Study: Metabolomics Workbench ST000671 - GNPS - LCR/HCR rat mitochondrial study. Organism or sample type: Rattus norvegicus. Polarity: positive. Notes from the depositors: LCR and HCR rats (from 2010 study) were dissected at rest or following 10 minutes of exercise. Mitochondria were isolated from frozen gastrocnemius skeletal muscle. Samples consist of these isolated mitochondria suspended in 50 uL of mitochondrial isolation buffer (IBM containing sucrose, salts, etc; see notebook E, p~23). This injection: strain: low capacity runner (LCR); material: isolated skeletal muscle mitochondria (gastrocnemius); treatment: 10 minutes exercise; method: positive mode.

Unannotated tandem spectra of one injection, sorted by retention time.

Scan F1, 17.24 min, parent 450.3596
365.104 [100.0],
203.052 [3.7],
88.112 [5.5],
59.063 [25.1]

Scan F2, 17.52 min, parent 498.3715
498.377 [100.0],
413.267 [39.0],
372.978 [7.1],
372.966 [15.9],
88.113 [8.6]

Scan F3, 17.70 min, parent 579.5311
579.533 [100.0],
579.424 [9.7],
579.398 [2.1],
579.367 [11.8],
579.319 [12.9]

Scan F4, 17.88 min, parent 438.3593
438.358 [100.0],
100.112 [12.6],
88.113 [2.6]

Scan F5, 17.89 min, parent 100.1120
100.114 [96.8],
83.087 [83.3],
55.057 [100.0],
53.042 [9.9]

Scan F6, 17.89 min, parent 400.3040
383.282 [78.8],
383.266 [30.3],
271.152 [100.0],
165.087 [5.4],
88.115 [24.5]

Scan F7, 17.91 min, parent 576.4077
576.409 [100.0],
559.403 [7.7],
559.376 [25.6],
447.263 [5.9],
321.246 [4.2],
277.212 [3.1],
233.190 [10.4],
133.087 [3.1]

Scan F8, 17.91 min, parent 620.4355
620.435 [100.0],
603.433 [10.1],
603.404 [18.2],
277.208 [2.2],
165.084 [2.2]

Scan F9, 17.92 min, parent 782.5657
782.566 [100.0],
184.074 [16.0]

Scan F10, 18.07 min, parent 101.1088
101.111 [100.0],
84.090 [32.5],
83.090 [0.8],
82.997 [2.0],
59.064 [15.8],
56.062 [28.1],
55.064 [1.6],
55.057 [9.1]

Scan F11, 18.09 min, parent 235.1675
235.166 [100.0],
218.105 [3.9],
216.952 [23.5],
192.878 [5.5],
179.105 [10.7],
175.875 [3.5],
175.005 [12.3],
174.940 [3.5],
123.050 [3.0],
114.921 [4.3],
112.923 [5.7]

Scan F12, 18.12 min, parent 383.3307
383.330 [100.0],
322.994 [45.7],
322.964 [6.7],
271.163 [12.2],
256.966 [17.8],
219.023 [21.9],
218.951 [5.5],
218.937 [5.5],
218.910 [24.7],
202.968 [21.1],
198.958 [20.9],
174.935 [29.4],
172.982 [9.7],
154.937 [18.4],
130.929 [37.3],
112.927 [35.4]

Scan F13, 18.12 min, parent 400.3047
400.302 [80.4],
383.308 [4.1],
383.277 [100.0],
271.151 [55.2],
256.966 [10.2],
209.109 [3.1],
88.111 [2.0]

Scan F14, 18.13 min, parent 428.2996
367.997 [47.9],
271.161 [13.7],
271.151 [54.9],
102.127 [16.8],
100.114 [100.0],
88.117 [39.1]

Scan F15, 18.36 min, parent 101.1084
101.112 [100.0],
84.089 [21.9],
59.063 [16.2],
56.061 [14.0],
55.057 [9.2]

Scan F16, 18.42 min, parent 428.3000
428.303 [100.0],
368.025 [12.0],
299.146 [6.5],
271.157 [18.0],
102.125 [11.0],
100.110 [19.3],
88.114 [7.0],
83.083 [3.4]

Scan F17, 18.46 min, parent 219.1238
177.044 [5.9],
159.032 [75.6],
158.997 [32.6],
157.054 [4.6],
99.979 [2.2],
98.975 [100.0],
54.988 [6.9]

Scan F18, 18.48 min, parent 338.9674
338.966 [100.0],
256.960 [36.4],
234.990 [5.0],
219.054 [6.0],
219.015 [19.2],
159.004 [4.1],
98.978 [29.0]

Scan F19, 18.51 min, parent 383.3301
383.328 [37.2],
322.990 [100.0],
278.932 [9.3],
218.948 [53.3],
216.969 [20.4],
174.924 [3.7],
172.980 [30.7],
130.930 [19.0],
112.922 [16.2]
